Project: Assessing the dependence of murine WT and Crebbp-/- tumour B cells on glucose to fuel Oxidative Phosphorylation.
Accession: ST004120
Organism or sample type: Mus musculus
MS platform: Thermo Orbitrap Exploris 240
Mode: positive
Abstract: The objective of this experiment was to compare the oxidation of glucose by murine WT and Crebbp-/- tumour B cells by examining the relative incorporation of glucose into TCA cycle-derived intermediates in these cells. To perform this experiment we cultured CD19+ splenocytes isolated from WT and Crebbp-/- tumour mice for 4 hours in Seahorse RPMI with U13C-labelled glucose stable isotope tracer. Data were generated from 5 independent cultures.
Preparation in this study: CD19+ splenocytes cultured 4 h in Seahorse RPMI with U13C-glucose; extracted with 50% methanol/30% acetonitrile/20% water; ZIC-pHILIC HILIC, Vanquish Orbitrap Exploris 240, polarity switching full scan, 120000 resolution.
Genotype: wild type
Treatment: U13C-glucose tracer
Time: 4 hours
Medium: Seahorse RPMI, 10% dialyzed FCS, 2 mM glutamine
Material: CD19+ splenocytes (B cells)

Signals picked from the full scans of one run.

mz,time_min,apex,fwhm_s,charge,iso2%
587.066,9.07,1.0e5,5,-,-
468.028,9.07,9.8e4,6,-,-
706.103,9.07,9.2e4,4,-,-
607.040,9.07,7.1e4,4,-,-
657.135,9.07,7.1e4,4,-,-
554.100,9.07,5.9e4,5,-,-
347.229,9.07,5.8e4,6,-,-
589.029,9.07,5.5e4,4,-,-
468.968,9.07,4.2e4,5,-,-
164.008,9.09,7.8e5,9,-,-
212.051,9.09,6.5e4,5,-,-
179.982,9.09,5.4e4,8,-,-
312.132,9.09,4.1e4,7,-,-
559.158,9.10,1.8e5,8,-,-
262.051,9.10,1.1e5,7,-,-
545.988,9.10,1.1e5,5,-,-
321.952,9.10,1.0e5,4,-,-
444.961,9.10,9.6e4,3,-,-
309.094,9.10,8.6e4,10,-,-
564.175,9.10,7.0e4,4,-,-
310.087,9.10,4.0e4,6,-,-
212.090,9.12,3.8e5,4,-,-
212.089,9.12,2.9e5,29,-,-
299.970,9.12,2.6e5,4,-,-
639.125,9.12,2.4e5,4,-,-
401.918,9.12,1.9e5,4,-,-
422.979,9.12,1.9e5,5,-,-
283.967,9.12,1.3e5,4,-,-
644.142,9.12,4.5e4,12,-,-
161.107,9.14,6.0e5,179,-,-
379.936,9.14,3.6e5,5,-,-
502.945,9.14,1.8e5,5,-,-
261.985,9.14,1.1e5,5,-,-
212.138,9.14,5.2e4,13,-,-
332.054,9.14,5.1e4,4,-,-
670.991,9.14,4.4e4,5,-,-
481.885,9.15,2.0e5,10,-,-
655.856,9.15,6.3e4,5,-,-
443.943,9.15,5.1e4,7,-,-
519.870,9.15,4.4e4,6,-,-
571.881,9.15,4.1e4,4,-,-
459.903,9.17,7.9e5,8,1,4
599.836,9.17,9.9e4,7,-,-
697.813,9.17,5.8e4,9,-,-
240.003,9.17,4.5e4,6,-,-
116.011,9.20,1.2e5,11,-,-
392.915,9.20,1.1e5,12,-,-
507.918,9.20,9.2e4,11,-,-
294.938,9.20,9.0e4,11,-,-
409.941,9.20,9.0e4,10,-,-
311.965,9.20,7.6e4,10,-,-
605.895,9.20,6.8e4,10,-,-
588.869,9.20,5.5e4,13,-,-
213.988,9.20,5.0e4,9,-,-
399.904,9.20,5.0e4,11,-,-
196.961,9.21,2.0e5,10,-,-
400.901,9.21,1.8e5,11,-,-
98.984,9.21,1.5e5,8,-,-
653.787,9.21,1.1e5,10,-,-
612.814,9.21,7.0e4,16,-,-
490.892,9.21,7.0e4,10,-,-
433.887,9.23,8.2e5,16,-,-
703.872,9.23,5.4e4,9,-,-
620.800,9.23,4.4e4,12,-,-
650.761,9.23,4.3e4,16,-,-
212.098,9.24,5.2e5,4,-,-
514.838,9.24,2.4e5,20,-,-
658.742,9.24,8.8e4,15,-,-
686.846,9.24,4.0e4,7,-,-
573.820,9.26,1.6e5,19,-,-
418.857,9.26,7.4e4,15,-,-
710.791,9.26,5.0e4,16,-,-
610.851,9.26,4.3e4,24,-,-
414.897,9.27,9.8e4,24,-,-
434.886,9.27,4.5e4,14,-,-
336.894,9.29,7.1e5,27,-,-
353.921,9.29,2.3e5,28,-,-
531.864,9.29,2.1e5,20,-,-
629.841,9.29,1.2e5,20,-,-
218.943,9.29,1.0e5,21,-,-
671.797,9.29,5.5e4,23,-,-
654.771,9.31,2.4e5,25,1,-
556.794,9.31,1.2e5,23,-,-
536.819,9.31,9.5e4,27,-,-
626.816,9.31,7.2e4,31,-,-
634.797,9.31,6.9e4,25,-,-
90.091,9.32,4.4e5,286,-,-
627.949,9.32,1.3e5,27,-,-
454.817,9.32,6.6e4,20,-,-
727.819,9.32,5.0e4,17,-,-
430.862,9.34,3.0e5,40,-,-
414.884,9.34,2.6e5,37,-,-
528.839,9.34,1.8e5,31,-,-
732.774,9.34,4.3e4,28,-,-
212.099,9.35,5.5e5,4,-,-
557.861,9.35,4.7e4,23,-,-
540.834,9.37,9.4e4,25,-,-
493.854,9.37,5.0e4,26,-,-
447.068,9.38,2.1e5,9,-,-
476.827,9.38,8.2e4,26,-,-
324.059,9.38,6.1e4,16,-,-
439.842,9.40,5.2e4,21,-,-
194.085,9.41,5.6e5,13,-,-
649.930,9.41,1.1e5,21,-,-
554.818,9.41,5.0e4,34,-,-
631.150,9.41,4.8e4,6,-,-
256.928,9.41,4.1e4,38,-,-
460.825,9.43,1.7e5,26,-,-
436.879,9.43,6.7e4,33,-,-
656.779,9.43,4.0e4,28,-,-
74.096,9.45,2.7e5,19,-,-
578.776,9.45,1.2e5,28,-,-
194.085,9.46,5.4e5,4,-,-
676.753,9.46,1.3e5,24,-,-
460.868,9.46,4.5e4,33,-,-
358.876,9.49,3.5e5,33,1,-
648.798,9.49,6.6e4,25,-,-
558.802,9.49,4.7e4,24,-,-
170.129,9.51,4.9e4,18,-,-
472.818,9.52,4.7e4,48,-,-
332.885,9.54,8.9e4,45,-,-
534.856,9.54,4.0e4,31,-,-
498.809,9.55,7.5e4,34,-,-
209.154,9.55,4.2e4,184,-,-
212.052,9.57,5.7e4,32,-,-
590.109,9.58,2.0e5,7,1,-
595.126,9.58,1.0e5,7,-,-
357.934,9.58,8.1e4,36,-,-
194.085,9.60,6.2e5,7,-,-
405.009,9.60,1.4e5,8,-,-
570.795,9.60,8.4e4,31,-,-
595.065,9.60,6.2e4,8,-,-
212.079,9.60,4.7e4,13,-,-
698.735,9.60,4.2e4,26,-,-
587.099,9.60,4.2e4,6,-,-
527.995,9.62,4.3e4,43,-,-
212.090,9.63,2.8e5,8,-,-
478.835,9.63,1.4e5,37,-,-
416.873,9.63,6.2e4,33,-,-
569.964,9.63,6.2e4,27,-,-
240.925,9.65,1.7e5,50,-,-
332.054,9.65,1.3e5,120,-,-
201.112,9.65,4.8e4,138,-,-
197.154,9.65,4.1e4,123,-,-
458.861,9.66,5.2e4,34,-,-
194.085,9.68,6.6e5,6,-,-
338.902,9.68,7.8e4,37,-,-
549.990,9.68,5.8e4,30,-,-
212.109,9.68,4.1e4,9,-,-
550.821,9.69,6.3e4,35,-,-
418.843,9.71,6.4e4,34,-,-
215.094,9.72,1.5e5,10,-,-
452.844,9.72,1.1e5,39,-,-
373.912,9.72,1.0e5,62,-,-
436.866,9.72,8.7e4,33,-,-
396.861,9.72,7.2e4,33,-,-
422.036,9.74,1.2e5,15,-,-
364.065,9.74,1.0e5,11,-,-
316.895,9.74,4.3e4,42,-,-
641.950,9.74,4.0e4,45,-,-
591.946,9.76,6.1e4,46,-,-
426.991,9.77,5.3e4,16,-,-
212.113,9.77,4.3e4,31,-,-
194.085,9.79,6.8e5,6,-,-
380.858,9.79,2.1e5,51,-,-
427.053,9.79,6.8e4,14,-,-
489.998,9.80,8.8e4,48,-,-
500.817,9.82,5.8e4,46,-,-
617.698,9.83,5.5e4,7,-,-
242.642,9.85,4.1e5,10,2,-
706.083,9.85,1.1e5,16,-,-
194.085,9.86,8.2e5,5,-,-
354.867,9.86,7.1e4,48,-,-
706.656,9.86,4.8e4,14,-,-
212.089,9.88,2.8e5,14,-,-
618.324,9.88,7.6e4,28,-,-
725.926,9.88,4.3e4,21,-,-
275.935,9.89,1.4e5,57,-,-
229.199,9.89,7.3e4,380,-,-
256.890,9.89,4.6e4,109,-,-
618.074,9.91,1.6e5,5,-,-
605.980,9.91,4.0e4,30,-,-
513.020,9.93,2.3e5,29,-,-
529.985,9.93,2.1e5,34,-,-
543.142,9.93,5.1e4,48,-,-
360.884,9.93,4.9e4,35,-,-
535.002,9.93,4.9e4,34,-,-
194.085,9.94,7.3e5,7,-,-
705.797,9.94,5.3e4,13,-,-
206.138,9.96,4.2e4,29,-,-
212.097,9.97,7.8e5,10,-,-
706.226,9.97,1.0e5,13,-,-
706.369,9.97,6.9e4,29,-,-
618.199,9.99,1.2e5,7,-,-
529.973,9.99,6.5e4,29,-,-
514.023,9.99,5.9e4,22,1,-
198.120,10.00,3.1e5,73,-,-
212.089,10.00,2.7e5,17,-,-
199.128,10.00,9.0e4,49,-,-
220.115,10.00,5.9e4,34,-,-
570.999,10.00,5.1e4,33,-,-
100.039,10.00,4.7e4,98,-,-
169.097,10.00,4.2e4,121,-,-
240.123,10.00,3.9e4,186,-,-
617.823,10.02,1.1e5,30,-,-
705.940,10.02,1.0e5,6,-,-
719.091,10.02,5.5e4,29,-,-
617.949,10.03,1.5e5,15,-,-
706.513,10.03,8.7e4,24,-,-
134.045,10.05,5.2e4,9,-,-
194.085,10.07,7.9e5,10,-,-
300.984,10.07,5.0e4,39,-,-
136.062,10.08,1.8e5,102,-,-
291.082,10.08,1.6e5,8,-,-
313.064,10.08,8.0e4,8,-,-
212.099,10.10,6.3e5,5,-,-
404.026,10.10,7.6e4,19,-,-
415.868,10.10,4.4e4,43,-,-
265.112,10.11,1.1e5,19,-,-
212.107,10.11,8.5e4,7,-,-
823.596,10.13,4.8e4,24,-,-
238.038,10.14,6.9e4,8,-,-
262.907,10.16,1.8e5,46,-,-
212.084,10.16,7.6e4,17,-,-
217.107,10.16,4.5e4,111,-,-
452.013,10.18,9.4e4,54,-,-
212.137,10.18,6.0e4,64,-,-
212.089,10.21,3.2e5,24,-,-
474.826,10.21,4.0e4,16,-,-
185.112,10.22,9.5e4,27,-,-
613.160,10.24,1.8e5,9,1,-
297.917,10.24,6.4e4,36,-,-
410.031,10.25,1.1e5,132,-,-
100.077,10.29,9.5e4,6,-,-
194.085,10.33,7.7e5,7,-,-
383.218,10.33,7.4e5,344,1,-
247.094,10.33,1.1e5,69,-,-
315.301,10.33,6.5e4,43,-,-
419.316,10.33,6.3e4,38,-,-
621.820,10.33,5.8e4,7,-,-
271.227,10.33,5.7e4,41,-,-
299.258,10.33,5.1e4,123,-,-
312.326,10.33,4.6e4,19,-,-
314.269,10.33,4.1e4,75,-,-
226.180,10.35,9.0e4,398,-,-
290.072,10.35,4.9e4,75,-,-
206.117,10.38,1.0e5,49,2,-
278.910,10.38,8.1e4,16,-,-
262.898,10.38,7.7e4,12,-,-
262.888,10.38,5.5e4,7,-,-
452.003,10.38,5.5e4,15,-,-
198.943,10.38,5.1e4,12,-,-
142.939,10.40,1.3e5,11,-,-
354.027,10.40,8.9e4,10,-,-
318.893,10.40,6.5e4,11,-,-
164.920,10.40,4.0e4,10,-,-
830.508,10.43,4.2e4,9,-,-
212.088,10.44,2.9e5,23,-,-
830.425,10.44,4.0e4,28,-,-
301.147,10.46,4.5e4,24,-,-
621.820,10.47,8.8e4,4,-,-
316.961,10.47,5.2e4,93,-,-
212.052,10.49,6.2e4,57,-,-
259.957,10.49,4.1e4,147,-,-
714.643,10.51,5.9e4,3,-,-
621.570,10.52,1.4e5,21,-,-
198.622,10.52,8.2e4,60,-,-
212.109,10.52,5.2e4,20,-,-
289.139,10.52,4.9e4,227,-,-
149.023,10.52,4.3e4,233,-,-
709.935,10.54,4.3e5,42,-,-
559.158,10.54,4.4e4,91,-,-
705.940,10.54,4.4e4,8,-,-
203.150,10.55,1.9e5,12,-,-
212.139,10.55,5.3e4,28,-,-
591.946,10.55,3.9e4,44,-,-
827.922,10.57,1.5e5,20,-,-
712.079,10.59,6.1e4,10,-,-
709.648,10.60,1.3e5,35,-,-
300.892,10.60,1.0e5,100,-,-
709.792,10.62,3.3e5,41,-,-
212.089,10.62,3.1e5,17,-,-
621.444,10.62,1.8e5,12,-,-
444.032,10.62,1.7e5,18,-,-
714.476,10.62,4.8e4,6,-,-
710.078,10.63,4.0e5,41,-,-
621.319,10.63,1.8e5,33,-,-
194.085,10.65,7.6e5,11,-,-
710.651,10.65,7.1e4,44,-,-
710.508,10.67,1.1e5,19,-,-
766.778,10.67,6.7e4,7,-,-
484.976,10.67,6.3e4,23,-,-
424.187,10.67,5.2e4,34,-,-
212.113,10.67,4.5e4,12,-,-
828.090,10.68,2.3e5,35,2,-
617.823,10.68,4.4e4,18,-,-
506.958,10.68,4.2e4,42,-,-
710.365,10.70,2.3e5,26,-,-
507.019,10.70,4.2e4,30,-,-
262.144,10.71,4.6e4,216,-,-
212.099,10.73,8.0e5,4,-,-
710.221,10.73,3.5e5,33,-,-
621.193,10.73,1.7e5,8,2,-
486.281,10.73,8.1e4,99,-,-
445.996,10.75,4.8e4,69,-,-
502.003,10.76,9.4e4,35,-,-
857.270,10.76,5.6e4,6,-,-
827.756,10.78,1.4e5,6,2,-
714.643,10.79,1.2e5,6,-,-
621.069,10.79,9.1e4,5,-,-
100.074,10.79,4.1e4,12,-,-
505.222,10.79,4.1e4,66,-,-
714.560,10.81,1.1e5,9,-,-
165.131,10.83,1.2e5,13,-,-
779.519,10.84,7.8e4,21,-,-
779.428,10.86,7.3e4,5,-,-
712.364,10.86,4.3e4,14,-,-
828.424,10.89,2.0e5,22,-,-
621.194,10.91,1.5e5,11,2,-
714.727,10.91,1.4e5,26,-,-
714.810,10.91,1.1e5,20,-,-
779.701,10.91,8.2e4,7,-,-
828.758,10.92,6.4e4,9,-,-
264.159,10.92,4.1e4,37,-,-
617.949,10.94,5.1e4,15,-,-
177.958,10.95,7.9e4,145,-,-
189.160,10.99,4.3e5,10,1,-
227.103,11.00,4.1e4,61,-,-
212.089,11.02,2.4e5,4,-,-
203.007,11.02,1.3e5,156,-,-
369.250,11.02,4.6e4,11,-,-
714.978,11.03,7.0e4,7,-,-
511.980,11.03,4.3e4,97,-,-
195.968,11.05,4.9e4,72,-,-
467.978,11.05,4.0e4,90,-,-
212.054,11.05,4.0e4,19,-,-
286.238,11.06,4.1e4,85,-,-
830.591,11.06,4.0e4,8,-,-
202.107,11.08,4.0e4,304,-,-
212.089,11.10,3.9e5,50,-,-
423.183,11.10,2.9e5,298,-,-
179.128,11.10,7.1e4,14,-,-
176.092,11.10,6.1e4,248,-,-
185.128,11.10,4.0e4,12,-,-
357.250,11.13,1.4e5,12,-,-
218.984,11.15,2.0e5,221,-,-
105.074,11.15,1.7e5,282,-,-
827.756,11.15,6.9e4,22,-,-
714.394,11.16,5.0e4,10,-,-
473.995,11.16,4.9e4,105,-,-
354.036,11.18,1.7e5,159,-,-
714.476,11.18,6.8e4,14,-,-
212.089,11.21,2.5e5,5,-,-
217.950,11.22,1.2e5,221,-,-
714.977,11.22,5.5e4,5,-,-
779.793,11.22,4.4e4,17,-,-
621.068,11.27,6.8e4,16,-,-
779.702,11.27,4.6e4,20,-,-
194.085,11.34,7.7e5,12,-,-
212.089,11.34,3.2e5,33,-,-
212.089,11.34,2.8e5,9,-,-
133.097,11.38,1.7e5,16,-,-
281.939,11.38,4.2e4,65,-,-
382.201,11.42,1.3e5,121,-,-
827.922,11.43,1.2e5,4,-,-
212.108,11.43,5.4e4,16,-,-
399.145,11.48,4.0e4,76,-,-
194.085,11.51,7.3e5,12,-,-
142.948,11.51,2.4e5,185,-,-
176.924,11.58,5.4e4,78,-,-
212.099,11.62,6.2e5,4,-,-
212.103,11.62,2.6e5,4,-,-
340.884,11.64,5.3e4,62,-,-
198.906,11.67,7.0e4,89,-,-
523.998,11.67,5.8e4,58,-,-
315.159,11.70,2.9e5,134,-,-
261.121,11.70,1.0e5,97,-,-
621.695,11.70,6.5e4,6,-,-
212.137,11.70,4.8e4,31,-,-
828.758,11.77,4.6e4,24,-,-
314.179,11.77,4.6e4,121,-,-
194.085,11.79,8.1e5,20,-,-
212.107,11.80,6.3e4,15,-,-
255.098,11.82,9.7e4,14,-,-
212.089,11.88,2.7e5,14,-,-
213.101,11.90,9.4e4,10,-,-
246.181,11.91,5.6e5,12,1,-
212.099,12.01,8.3e5,4,-,-
335.158,12.01,5.1e4,70,-,-
621.194,12.03,4.8e4,13,-,-
228.196,12.09,6.0e5,496,-,-
276.196,12.09,5.8e5,386,1,-
353.207,12.09,1.2e5,348,-,-
338.342,12.09,9.2e4,12,-,-
438.379,12.09,8.1e4,6,-,-
299.258,12.09,8.1e4,5,-,-
316.285,12.09,8.0e4,19,-,-
419.316,12.09,6.2e4,4,-,-
336.326,12.09,4.7e4,14,-,-
299.160,12.09,4.4e4,44,-,-
